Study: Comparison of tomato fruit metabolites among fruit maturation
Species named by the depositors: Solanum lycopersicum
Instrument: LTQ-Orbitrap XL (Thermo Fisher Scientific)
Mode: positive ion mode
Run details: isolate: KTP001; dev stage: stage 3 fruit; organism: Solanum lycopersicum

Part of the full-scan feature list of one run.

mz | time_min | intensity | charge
578.168 | 5.42 | 3.5e4 | -
578.227 | 5.42 | 3.4e4 | -
327.056 | 5.45 | 7.1e4 | -
312.130 | 5.50 | 1.4e5 | 1
370.171 | 5.50 | 6.0e4 | -
217.107 | 5.53 | 4.2e4 | -
199.284 | 5.60 | 6.7e4 | -
578.078 | 5.60 | 5.4e4 | -
190.077 | 5.62 | 6.0e4 | -
142.098 | 5.62 | 5.4e4 | -
578.059 | 5.62 | 4.2e4 | -
195.088 | 5.64 | 2.7e5 | -
298.176 | 5.64 | 1.8e5 | 1
266.186 | 5.64 | 6.6e4 | -
205.087 | 5.66 | 5.0e4 | -
114.091 | 5.66 | 4.3e4 | -
327.043 | 5.70 | 7.6e4 | -
578.159 | 5.70 | 4.9e4 | -
205.085 | 5.70 | 4.5e4 | -
190.050 | 5.70 | 4.3e4 | -
147.063 | 5.70 | 4.2e4 | -
199.282 | 5.72 | 8.3e4 | -
190.068 | 5.72 | 5.1e4 | -
205.108 | 5.72 | 4.9e4 | -
190.039 | 5.72 | 4.3e4 | -
188.060 | 5.72 | 4.1e4 | -
190.045 | 5.72 | 4.1e4 | -
188.081 | 5.72 | 3.9e4 | -
578.092 | 5.72 | 3.9e4 | -
205.113 | 5.72 | 3.5e4 | -
578.044 | 5.72 | 3.5e4 | -
578.127 | 5.72 | 3.5e4 | -
577.937 | 5.72 | 3.4e4 | -
159.092 | 5.74 | 6.9e4 | -
144.081 | 5.74 | 4.3e4 | -
578.031 | 5.74 | 3.9e4 | 3
132.081 | 5.74 | 3.5e4 | -
188.062 | 5.74 | 3.5e4 | -
205.100 | 5.76 | 2.3e5 | 1
188.074 | 5.76 | 2.0e5 | -
205.092 | 5.76 | 1.1e5 | -
327.037 | 5.76 | 6.7e4 | -
289.050 | 5.76 | 3.5e4 | -
206.094 | 5.78 | 9.6e4 | -
189.068 | 5.78 | 4.4e4 | -
409.187 | 5.80 | 3.0e5 | 1
578.275 | 5.80 | 5.2e4 | -
578.181 | 5.80 | 3.9e4 | -
190.042 | 5.80 | 3.8e4 | -
146.053 | 5.82 | 4.1e4 | -
578.212 | 5.82 | 3.9e4 | -
205.102 | 5.84 | 1.4e5 | -
205.092 | 5.84 | 1.3e5 | -
188.075 | 5.84 | 1.3e5 | -
188.066 | 5.84 | 1.2e5 | 1
327.049 | 5.84 | 6.3e4 | -
578.242 | 5.84 | 4.8e4 | -
190.047 | 5.84 | 4.3e4 | -
578.108 | 5.84 | 3.9e4 | -
578.187 | 5.84 | 3.5e4 | -
188.068 | 5.86 | 7.7e4 | 1
578.227 | 5.88 | 5.1e4 | -
578.286 | 5.88 | 4.3e4 | -
578.158 | 5.88 | 3.8e4 | -
578.306 | 5.92 | 3.6e4 | -
327.054 | 5.95 | 6.2e4 | -
475.240 | 5.95 | 5.2e4 | -
199.279 | 5.97 | 6.3e4 | -
130.526 | 5.97 | 4.3e4 | -
204.159 | 6.05 | 5.1e4 | -
578.261 | 6.05 | 3.7e4 | -
578.335 | 6.05 | 3.6e4 | -
195.088 | 6.08 | 3.0e5 | -
125.986 | 6.08 | 8.8e4 | -
327.038 | 6.08 | 6.0e4 | -
384.059 | 6.08 | 4.6e4 | -
230.033 | 6.08 | 4.5e4 | -
109.028 | 6.08 | 3.9e4 | -
578.240 | 6.08 | 3.5e4 | -
183.065 | 6.10 | 5.2e4 | -
218.102 | 6.10 | 4.0e4 | -
578.135 | 6.16 | 5.7e4 | -
290.184 | 6.16 | 4.2e4 | -
199.283 | 6.19 | 6.6e4 | -
578.123 | 6.19 | 6.1e4 | -
180.102 | 6.19 | 4.8e4 | -
234.112 | 6.22 | 4.7e4 | -
267.170 | 6.24 | 8.4e4 | -
394.164 | 6.24 | 7.0e4 | -
327.031 | 6.24 | 6.8e4 | -
578.242 | 6.30 | 4.7e4 | -
578.175 | 6.30 | 3.9e4 | -
222.160 | 6.32 | 8.1e4 | -
346.132 | 6.32 | 7.0e4 | -
165.167 | 6.35 | 9.3e4 | -
199.285 | 6.35 | 7.1e4 | -
156.654 | 6.38 | 1.5e5 | -
148.141 | 6.38 | 8.3e4 | -
329.327 | 6.38 | 5.2e4 | -
578.046 | 6.50 | 3.6e4 | -
